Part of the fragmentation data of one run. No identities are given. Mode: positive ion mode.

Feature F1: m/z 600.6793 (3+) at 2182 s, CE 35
peak 279.138 / 17
peak 533.713 / 27
peak 540.775 / 10
peak 583.884 / 10
peak 589.938 / 24
peak 660.831 / 12
peak 667.563 / 9
peak 735.798 / 100
peak 736.631 / 16
peak 761.840 / 73
peak 762.751 / 9
peak 799.821 / 16
peak 1191.766 / 21
peak 1192.802 / 12

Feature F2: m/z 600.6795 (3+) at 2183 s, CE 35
peak 279.195 / 24
peak 533.618 / 38
peak 583.968 / 14
peak 589.514 / 12
peak 590.172 / 17
peak 660.745 / 14
peak 667.646 / 9
peak 735.503 / 74
peak 736.114 / 73
peak 761.860 / 100
peak 799.500 / 18
peak 800.232 / 17
peak 1191.702 / 30
peak 1192.755 / 17

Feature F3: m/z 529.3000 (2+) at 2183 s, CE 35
peak 265.245 / 6
peak 279.189 / 35
peak 280.162 / 5
peak 392.301 / 5
peak 424.668 / 11
peak 438.331 / 6
peak 520.066 / 10
peak 665.473 / 8
peak 760.564 / 9
peak 761.558 / 3
peak 778.579 / 100
peak 779.519 / 37
peak 780.594 / 5
peak 793.564 / 4

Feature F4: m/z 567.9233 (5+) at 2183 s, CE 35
peak 405.872 / 24
peak 406.490 / 10
peak 500.697 / 37
peak 507.721 / 34
peak 550.401 / 16
peak 615.724 / 11
peak 667.476 / 16
peak 668.296 / 11
peak 676.580 / 100
peak 713.562 / 10
peak 810.552 / 26
peak 1936.932 / 11
peak 1949.253 / 11
peak 1961.362 / 22

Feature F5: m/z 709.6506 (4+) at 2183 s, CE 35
peak 405.943 / 10
peak 632.686 / 5
peak 667.505 / 10
peak 668.297 / 6
peak 670.563 / 14
peak 676.513 / 100
peak 810.538 / 37
peak 811.547 / 14
peak 1001.317 / 6
peak 1013.858 / 16
peak 1014.608 / 7
peak 1963.997 / 7
peak 1986.997 / 27
peak 1996.590 / 8

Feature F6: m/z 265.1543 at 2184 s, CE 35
peak 166.065 / 100
peak 219.098 / 9
peak 247.185 / 5

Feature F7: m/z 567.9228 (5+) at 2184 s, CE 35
peak 405.825 / 39
peak 406.492 / 21
peak 454.197 / 13
peak 500.812 / 53
peak 507.726 / 40
peak 525.156 / 13
peak 550.363 / 19
peak 667.406 / 26
peak 668.314 / 18
peak 676.349 / 100
peak 677.030 / 32
peak 810.572 / 39
peak 811.591 / 16
peak 1916.730 / 12

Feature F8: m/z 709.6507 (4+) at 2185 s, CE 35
peak 405.923 / 10
peak 605.802 / 6
peak 638.732 / 7
peak 667.073 / 8
peak 667.882 / 10
peak 670.739 / 11
peak 676.498 / 100
peak 778.609 / 6
peak 810.566 / 43
peak 811.520 / 16
peak 1001.826 / 6
peak 1013.680 / 10
peak 1014.349 / 17
peak 1992.062 / 13

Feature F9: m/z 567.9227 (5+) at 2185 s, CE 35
peak 406.000 / 53
peak 500.701 / 55
peak 507.537 / 51
peak 550.577 / 27
peak 643.831 / 27
peak 667.897 / 35
peak 676.313 / 78
peak 677.078 / 50
peak 810.529 / 46
peak 811.640 / 22
peak 1928.276 / 55
peak 1934.303 / 100
peak 1959.052 / 22
peak 1963.034 / 33

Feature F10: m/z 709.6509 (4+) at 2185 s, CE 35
peak 406.013 / 10
peak 605.784 / 10
peak 632.850 / 8
peak 638.747 / 11
peak 670.662 / 10
peak 676.155 / 53
peak 676.771 / 100
peak 778.480 / 8
peak 810.567 / 48
peak 811.591 / 21
peak 857.906 / 7
peak 1013.901 / 23
peak 1014.867 / 11
peak 1864.740 / 7

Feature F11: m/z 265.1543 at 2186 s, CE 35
peak 165.991 / 100
peak 219.174 / 7
peak 236.953 / 2
peak 247.104 / 8

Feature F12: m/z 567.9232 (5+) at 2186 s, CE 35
peak 405.993 / 64
peak 500.750 / 69
peak 507.570 / 55
peak 550.445 / 24
peak 667.547 / 26
peak 668.280 / 24
peak 676.310 / 100
peak 676.983 / 58
peak 713.436 / 24
peak 810.587 / 34
peak 811.553 / 21
peak 1943.233 / 29
peak 1994.410 / 88
peak 1999.261 / 60

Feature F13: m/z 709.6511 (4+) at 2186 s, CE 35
peak 406.000 / 9
peak 550.378 / 5
peak 605.800 / 6
peak 638.814 / 4
peak 667.704 / 7
peak 670.311 / 8
peak 670.960 / 9
peak 676.521 / 100
peak 810.586 / 39
peak 811.573 / 15
peak 1001.470 / 6
peak 1013.900 / 19
peak 1014.780 / 8
peak 1984.637 / 16

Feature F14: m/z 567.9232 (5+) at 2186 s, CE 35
peak 406.032 / 55
peak 500.859 / 63
peak 507.511 / 42
peak 531.958 / 23
peak 546.045 / 21
peak 550.492 / 19
peak 667.639 / 32
peak 668.429 / 27
peak 676.317 / 100
peak 676.950 / 46
peak 713.520 / 28
peak 810.596 / 37
peak 811.557 / 21
peak 1971.320 / 21

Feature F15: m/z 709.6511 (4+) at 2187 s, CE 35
peak 405.825 / 8
peak 605.707 / 7
peak 633.178 / 6
peak 638.766 / 8
peak 667.351 / 11
peak 670.582 / 7
peak 671.282 / 5
peak 676.517 / 100
peak 810.559 / 38
peak 811.557 / 18
peak 1001.486 / 6
peak 1013.599 / 9
peak 1014.410 / 16
peak 1974.172 / 6

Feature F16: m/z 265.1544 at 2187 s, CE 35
peak 166.059 / 100
peak 219.152 / 8
peak 247.074 / 6

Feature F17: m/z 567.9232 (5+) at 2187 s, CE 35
peak 405.806 / 29
peak 406.459 / 28
peak 500.654 / 62
peak 507.575 / 52
peak 524.894 / 21
peak 531.812 / 23
peak 643.621 / 24
peak 667.634 / 30
peak 676.381 / 100
peak 677.269 / 55
peak 713.548 / 21
peak 810.537 / 39
peak 1981.777 / 61
peak 1993.834 / 27

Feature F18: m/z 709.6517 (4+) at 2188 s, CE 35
peak 405.954 / 12
peak 605.785 / 6
peak 638.620 / 6
peak 667.603 / 12
peak 670.600 / 18
peak 676.396 / 100
peak 677.094 / 26
peak 810.575 / 43
peak 811.547 / 20
peak 923.710 / 7
peak 948.773 / 5
peak 1013.903 / 22
peak 1014.814 / 10
peak 1978.731 / 14

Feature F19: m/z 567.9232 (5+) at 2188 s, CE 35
peak 405.812 / 27
peak 474.654 / 13
peak 500.603 / 22
peak 507.611 / 18
peak 638.637 / 18
peak 667.805 / 28
peak 670.587 / 13
peak 676.662 / 100
peak 713.500 / 13
peak 810.545 / 24
peak 1903.022 / 24
peak 1916.776 / 20
peak 1922.056 / 15
peak 1995.506 / 71

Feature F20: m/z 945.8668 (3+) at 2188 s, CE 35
peak 707.397 / 31
peak 810.494 / 58
peak 907.896 / 32
peak 923.704 / 32
peak 1001.381 / 100
peak 1013.654 / 40
peak 1014.281 / 53
peak 1022.697 / 31
peak 1065.557 / 42
peak 1130.988 / 43
peak 1166.194 / 34
peak 1167.006 / 84
peak 1231.323 / 38
peak 1359.658 / 37

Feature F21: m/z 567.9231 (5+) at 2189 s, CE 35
peak 405.814 / 50
peak 406.497 / 24
peak 500.565 / 42
peak 501.212 / 21
peak 507.708 / 57
peak 531.920 / 21
peak 550.448 / 19
peak 667.522 / 36
peak 668.340 / 31
peak 670.596 / 20
peak 676.146 / 59
peak 676.802 / 100
peak 810.566 / 48
peak 811.582 / 22

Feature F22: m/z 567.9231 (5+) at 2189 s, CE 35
peak 405.985 / 33
peak 500.597 / 32
peak 507.630 / 36
peak 550.617 / 16
peak 667.473 / 14
peak 668.272 / 18
peak 676.572 / 100
peak 810.562 / 39
peak 811.588 / 13
peak 1916.589 / 12
peak 1956.465 / 13
peak 1963.982 / 11
peak 1990.959 / 17
peak 1998.764 / 13

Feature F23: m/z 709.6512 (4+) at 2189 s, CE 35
peak 406.039 / 9
peak 605.677 / 6
peak 638.649 / 10
peak 667.710 / 10
peak 670.511 / 11
peak 676.433 / 100
peak 680.770 / 5
peak 810.543 / 40
peak 811.542 / 15
peak 820.962 / 6
peak 1013.968 / 25
peak 1901.978 / 7
peak 1938.556 / 5
peak 1983.695 / 7

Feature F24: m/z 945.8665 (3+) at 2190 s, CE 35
peak 707.443 / 31
peak 810.589 / 67
peak 835.497 / 32
peak 848.270 / 31
peak 923.609 / 32
peak 1001.442 / 100
peak 1013.940 / 73
peak 1065.559 / 31
peak 1131.025 / 57
peak 1166.226 / 31
peak 1167.010 / 70
peak 1230.563 / 30
peak 1359.703 / 39
peak 1990.455 / 78

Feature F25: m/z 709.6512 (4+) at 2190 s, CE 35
peak 405.951 / 8
peak 638.729 / 6
peak 668.141 / 6
peak 670.573 / 12
peak 676.586 / 100
peak 680.791 / 6
peak 681.793 / 4
peak 778.321 / 5
peak 810.568 / 32
peak 811.584 / 14
peak 812.614 / 4
peak 1013.963 / 17
peak 1014.962 / 4
peak 1990.248 / 4

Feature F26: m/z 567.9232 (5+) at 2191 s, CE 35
peak 405.776 / 29
peak 406.452 / 13
peak 454.138 / 8
peak 500.601 / 46
peak 507.546 / 24
peak 550.387 / 18
peak 615.710 / 8
peak 667.173 / 12
peak 668.035 / 22
peak 670.393 / 10
peak 676.444 / 100
peak 713.401 / 14
peak 810.526 / 29
peak 811.426 / 11

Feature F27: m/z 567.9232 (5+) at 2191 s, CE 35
peak 405.957 / 64
peak 500.584 / 49
peak 501.242 / 28
peak 507.681 / 54
peak 525.238 / 17
peak 531.844 / 15
peak 550.485 / 18
peak 667.894 / 30
peak 676.086 / 45
peak 676.716 / 100
peak 713.494 / 14
peak 810.557 / 42
peak 811.534 / 17
peak 1934.170 / 14

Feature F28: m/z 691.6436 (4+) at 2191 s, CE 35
peak 582.983 / 24
peak 620.697 / 34
peak 646.447 / 22
peak 647.341 / 6
peak 650.682 / 100
peak 658.657 / 15
peak 777.458 / 22
peak 815.163 / 34
peak 867.211 / 34
peak 905.582 / 6
peak 930.449 / 6
peak 1950.621 / 6
peak 1972.602 / 7
peak 1982.664 / 9

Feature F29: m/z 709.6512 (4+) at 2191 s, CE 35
peak 406.013 / 10
peak 605.651 / 6
peak 632.678 / 9
peak 638.681 / 9
peak 667.725 / 8
peak 670.524 / 13
peak 676.412 / 100
peak 777.841 / 6
peak 810.563 / 45
peak 811.557 / 15
peak 835.477 / 6
peak 1001.493 / 8
peak 1013.702 / 13
peak 1014.392 / 13

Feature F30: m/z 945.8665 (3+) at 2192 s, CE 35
peak 810.576 / 78
peak 923.665 / 46
peak 1001.083 / 66
peak 1001.898 / 69
peak 1013.941 / 71
peak 1065.464 / 49
peak 1131.080 / 81
peak 1166.229 / 45
peak 1166.987 / 100
peak 1231.496 / 43
peak 1359.776 / 44
peak 1989.423 / 53
peak 1992.268 / 38
peak 1998.728 / 79

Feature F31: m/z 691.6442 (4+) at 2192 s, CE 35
peak 583.093 / 18
peak 620.735 / 32
peak 646.489 / 16
peak 647.332 / 5
peak 650.669 / 100
peak 658.617 / 8
peak 739.828 / 5
peak 777.447 / 15
peak 815.245 / 33
peak 867.257 / 22
peak 873.732 / 6
peak 905.632 / 5
peak 1933.787 / 4
peak 1996.124 / 5

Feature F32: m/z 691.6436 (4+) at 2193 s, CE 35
peak 583.090 / 19
peak 620.803 / 28
peak 646.556 / 16
peak 650.758 / 100
peak 658.871 / 8
peak 739.997 / 5
peak 777.542 / 14
peak 815.272 / 29
peak 866.903 / 9
peak 867.590 / 22
peak 873.855 / 4
peak 905.494 / 4
peak 1958.285 / 6
peak 1983.281 / 4

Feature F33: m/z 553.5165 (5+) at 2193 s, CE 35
peak 435.448 / 5
peak 465.804 / 5
peak 517.246 / 6
peak 520.689 / 30
peak 526.502 / 10
peak 543.893 / 5
peak 583.260 / 41
peak 611.622 / 8
peak 620.733 / 16
peak 646.405 / 7
peak 650.700 / 100
peak 739.684 / 8
peak 1950.859 / 4
peak 1958.587 / 5

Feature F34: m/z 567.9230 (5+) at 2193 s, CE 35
peak 406.012 / 45
peak 500.738 / 39
peak 507.670 / 24
peak 531.891 / 20
peak 550.498 / 14
peak 615.814 / 14
peak 638.686 / 12
peak 667.508 / 19
peak 668.370 / 22
peak 676.480 / 100
peak 677.415 / 15
peak 713.591 / 14
peak 810.610 / 31
peak 811.546 / 13

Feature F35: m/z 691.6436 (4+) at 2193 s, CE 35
peak 582.917 / 23
peak 620.611 / 33
peak 646.309 / 15
peak 647.056 / 6
peak 650.587 / 100
peak 658.632 / 12
peak 739.837 / 5
peak 777.380 / 18
peak 815.142 / 30
peak 867.134 / 29
peak 873.821 / 7
peak 905.575 / 8
peak 1993.600 / 9
peak 1998.093 / 10

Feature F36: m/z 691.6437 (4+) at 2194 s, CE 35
peak 583.107 / 23
peak 620.716 / 32
peak 646.509 / 17
peak 647.238 / 4
peak 650.705 / 100
peak 658.737 / 11
peak 739.790 / 4
peak 777.474 / 17
peak 815.178 / 36
peak 867.266 / 39
peak 873.828 / 5
peak 905.644 / 6
peak 1975.068 / 5
peak 1994.335 / 12

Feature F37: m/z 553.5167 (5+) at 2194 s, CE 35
peak 437.545 / 6
peak 465.807 / 7
peak 517.348 / 6
peak 520.707 / 32
peak 526.549 / 12
peak 583.120 / 40
peak 611.517 / 12
peak 620.731 / 12
peak 646.431 / 11
peak 650.671 / 100
peak 734.185 / 8
peak 739.643 / 9
peak 1938.983 / 8
peak 1999.349 / 6

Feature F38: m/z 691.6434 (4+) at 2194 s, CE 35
peak 322.288 / 4
peak 549.872 / 4
peak 582.935 / 17
peak 620.742 / 27
peak 646.590 / 16
peak 650.755 / 100
peak 658.794 / 9
peak 734.055 / 4
peak 777.530 / 15
peak 815.274 / 30
peak 867.289 / 27
peak 873.965 / 3
peak 905.588 / 3
peak 930.400 / 3

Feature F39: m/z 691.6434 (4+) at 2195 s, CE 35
peak 582.905 / 21
peak 620.592 / 31
peak 646.254 / 11
peak 647.246 / 5
peak 650.582 / 100
peak 651.264 / 4
peak 658.610 / 9
peak 739.623 / 4
peak 777.424 / 15
peak 815.046 / 32
peak 867.122 / 28
peak 873.802 / 4
peak 905.596 / 5
peak 930.340 / 4

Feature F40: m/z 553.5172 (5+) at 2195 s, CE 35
peak 437.431 / 5
peak 465.818 / 8
peak 517.308 / 8
peak 520.713 / 27
peak 526.606 / 14
peak 583.144 / 42
peak 611.651 / 12
peak 620.764 / 16
peak 646.389 / 6
peak 650.691 / 100
peak 658.577 / 5
peak 739.974 / 8
peak 1952.429 / 7
peak 1971.710 / 7

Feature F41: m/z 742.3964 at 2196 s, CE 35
peak 284.158 / 18
peak 365.286 / 8
peak 369.254 / 6
peak 383.264 / 21
peak 397.336 / 35
peak 468.306 / 23
peak 478.398 / 21
peak 496.394 / 100
peak 550.341 / 5
peak 567.492 / 21
peak 577.459 / 16
peak 595.333 / 97
peak 643.414 / 31
peak 724.457 / 12

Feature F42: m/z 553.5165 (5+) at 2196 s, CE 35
peak 435.370 / 5
peak 437.482 / 4
peak 465.689 / 5
peak 517.378 / 5
peak 520.678 / 27
peak 526.538 / 12
peak 583.141 / 39
peak 611.596 / 12
peak 620.684 / 13
peak 646.171 / 5
peak 650.626 / 100
peak 658.668 / 4
peak 734.215 / 5
peak 739.882 / 7

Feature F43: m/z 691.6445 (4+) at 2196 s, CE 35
peak 583.042 / 21
peak 620.778 / 34
peak 646.387 / 12
peak 647.134 / 7
peak 650.745 / 100
peak 658.808 / 12
peak 777.666 / 16
peak 814.907 / 12
peak 815.546 / 26
peak 867.309 / 29
peak 1968.108 / 24
peak 1975.005 / 7
peak 1983.066 / 19
peak 1986.905 / 16

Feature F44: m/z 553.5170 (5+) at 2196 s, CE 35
peak 435.349 / 6
peak 437.429 / 7
peak 465.885 / 7
peak 520.764 / 34
peak 526.529 / 12
peak 583.196 / 38
peak 611.748 / 11
peak 620.836 / 18
peak 646.532 / 12
peak 650.756 / 100
peak 739.758 / 9
peak 777.423 / 5
peak 1948.721 / 5
peak 1970.079 / 13

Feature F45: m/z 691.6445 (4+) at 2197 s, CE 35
peak 583.021 / 17
peak 620.719 / 33
peak 646.349 / 14
peak 650.581 / 100
peak 651.326 / 7
peak 658.596 / 10
peak 777.349 / 13
peak 815.067 / 32
peak 867.141 / 28
peak 873.546 / 5
peak 905.557 / 6
peak 930.364 / 4
peak 1948.837 / 5
peak 1970.210 / 4

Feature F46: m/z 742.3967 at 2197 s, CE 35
peak 284.117 / 19
peak 365.237 / 8
peak 369.293 / 7
peak 383.303 / 18
peak 397.333 / 31
peak 468.378 / 22
peak 478.344 / 17
peak 496.348 / 100
peak 550.379 / 4
peak 567.433 / 25
peak 577.431 / 18
peak 595.371 / 99
peak 643.440 / 29
peak 724.452 / 17

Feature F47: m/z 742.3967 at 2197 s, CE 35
peak 284.084 / 15
peak 383.242 / 21
peak 397.250 / 30
peak 398.373 / 14
peak 468.395 / 22
peak 478.346 / 17
peak 496.274 / 100
peak 497.364 / 55
peak 567.369 / 19
peak 577.388 / 13
peak 595.367 / 75
peak 596.453 / 48
peak 643.343 / 24
peak 644.383 / 22

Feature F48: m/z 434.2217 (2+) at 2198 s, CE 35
peak 263.129 / 42
peak 264.183 / 4
peak 312.786 / 6
peak 321.395 / 14
peak 360.898 / 15
peak 411.515 / 15
peak 425.524 / 15
peak 450.434 / 5
peak 468.396 / 3
peak 513.297 / 4
peak 577.380 / 5
peak 605.429 / 100
peak 606.445 / 24
peak 720.466 / 4

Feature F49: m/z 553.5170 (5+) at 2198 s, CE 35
peak 520.763 / 31
peak 526.591 / 13
peak 583.169 / 40
peak 611.657 / 10
peak 620.669 / 11
peak 646.332 / 7
peak 650.717 / 100
peak 658.800 / 7
peak 739.773 / 8
peak 777.544 / 7
peak 1940.120 / 16
peak 1962.843 / 7
peak 1983.599 / 16
peak 1986.404 / 13

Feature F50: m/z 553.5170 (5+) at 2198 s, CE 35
peak 435.472 / 5
peak 520.633 / 25
peak 526.492 / 11
peak 583.096 / 36
peak 611.583 / 10
peak 620.687 / 12
peak 646.312 / 11
peak 650.636 / 100
peak 658.730 / 6
peak 733.817 / 5
peak 739.688 / 7
peak 777.372 / 7
peak 1903.390 / 10
peak 1913.017 / 4

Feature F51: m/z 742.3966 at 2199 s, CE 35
peak 284.075 / 15
peak 365.199 / 10
peak 369.251 / 8
peak 383.257 / 17
peak 397.219 / 34
peak 464.390 / 6
peak 468.269 / 26
peak 478.399 / 16
peak 496.300 / 100
peak 567.428 / 21
peak 577.359 / 15
peak 595.397 / 98
peak 643.357 / 30
peak 724.387 / 14

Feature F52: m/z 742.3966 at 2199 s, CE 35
peak 284.101 / 28
peak 383.239 / 18
peak 397.292 / 34
peak 398.214 / 19
peak 468.332 / 24
peak 478.292 / 17
peak 496.290 / 100
peak 497.283 / 48
peak 567.419 / 22
peak 568.444 / 19
peak 595.340 / 98
peak 596.470 / 62
peak 643.328 / 19
peak 644.434 / 37

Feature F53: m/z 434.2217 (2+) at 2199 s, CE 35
peak 263.150 / 37
peak 264.206 / 4
peak 321.265 / 9
peak 360.918 / 16
peak 411.294 / 10
peak 411.895 / 4
peak 425.476 / 17
peak 450.332 / 5
peak 513.274 / 4
peak 577.403 / 7
peak 587.397 / 3
peak 605.396 / 100
peak 606.508 / 26
peak 720.523 / 6

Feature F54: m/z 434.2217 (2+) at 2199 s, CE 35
peak 263.149 / 43
peak 264.216 / 5
peak 321.417 / 16
peak 351.774 / 4
peak 360.973 / 14
peak 411.453 / 14
peak 425.523 / 16
peak 450.342 / 5
peak 513.315 / 4
peak 577.443 / 6
peak 605.373 / 100
peak 606.447 / 32
peak 607.427 / 4
peak 720.437 / 5

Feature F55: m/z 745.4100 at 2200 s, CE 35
peak 398.330 / 22
peak 399.246 / 24
peak 496.253 / 24
peak 497.444 / 69
peak 498.375 / 74
peak 499.429 / 41
peak 569.415 / 18
peak 579.406 / 20
peak 595.652 / 20
peak 596.410 / 38
peak 597.384 / 100
peak 598.498 / 79
peak 645.431 / 22
peak 646.504 / 31

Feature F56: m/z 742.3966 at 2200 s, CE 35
peak 284.106 / 19
peak 383.259 / 21
peak 397.217 / 35
peak 398.234 / 18
peak 468.307 / 18
peak 478.411 / 17
peak 496.289 / 100
peak 497.391 / 56
peak 567.373 / 16
peak 568.490 / 20
peak 577.416 / 16
peak 595.297 / 77
peak 596.425 / 77
peak 644.384 / 23

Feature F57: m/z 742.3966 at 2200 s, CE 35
peak 397.247 / 27
peak 398.295 / 32
peak 469.332 / 25
peak 479.326 / 20
peak 496.305 / 47
peak 497.313 / 94
peak 498.334 / 46
peak 568.427 / 27
peak 578.413 / 20
peak 595.576 / 31
peak 596.388 / 100
peak 597.383 / 72
peak 644.400 / 35
peak 645.525 / 24

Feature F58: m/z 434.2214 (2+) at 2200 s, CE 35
peak 263.099 / 42
peak 264.215 / 6
peak 312.692 / 4
peak 321.394 / 12
peak 360.753 / 13
peak 411.426 / 18
peak 425.484 / 18
peak 450.376 / 6
peak 468.272 / 6
peak 513.381 / 4
peak 577.528 / 10
peak 605.436 / 100
peak 606.527 / 28
peak 720.449 / 4

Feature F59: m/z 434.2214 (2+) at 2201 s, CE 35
peak 263.141 / 41
peak 264.246 / 5
peak 321.459 / 18
peak 360.923 / 16
peak 400.261 / 3
peak 411.510 / 15
peak 425.482 / 18
peak 450.260 / 4
peak 513.405 / 3
peak 577.367 / 4
peak 605.389 / 100
peak 606.377 / 29
peak 607.483 / 6
peak 720.421 / 5

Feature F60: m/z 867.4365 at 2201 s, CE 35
peak 364.363 / 3
peak 382.240 / 4
peak 400.322 / 3
peak 450.342 / 8
peak 492.461 / 4
peak 577.504 / 20
peak 587.417 / 5
peak 605.471 / 100
peak 641.501 / 6
peak 702.445 / 3
peak 849.502 / 7

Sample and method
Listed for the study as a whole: food metagenome, blank sample
MS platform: LTQ-FT (Thermo Fisher Scientific)
This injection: food: Cheeses (processed); organism: food metagenome
Title: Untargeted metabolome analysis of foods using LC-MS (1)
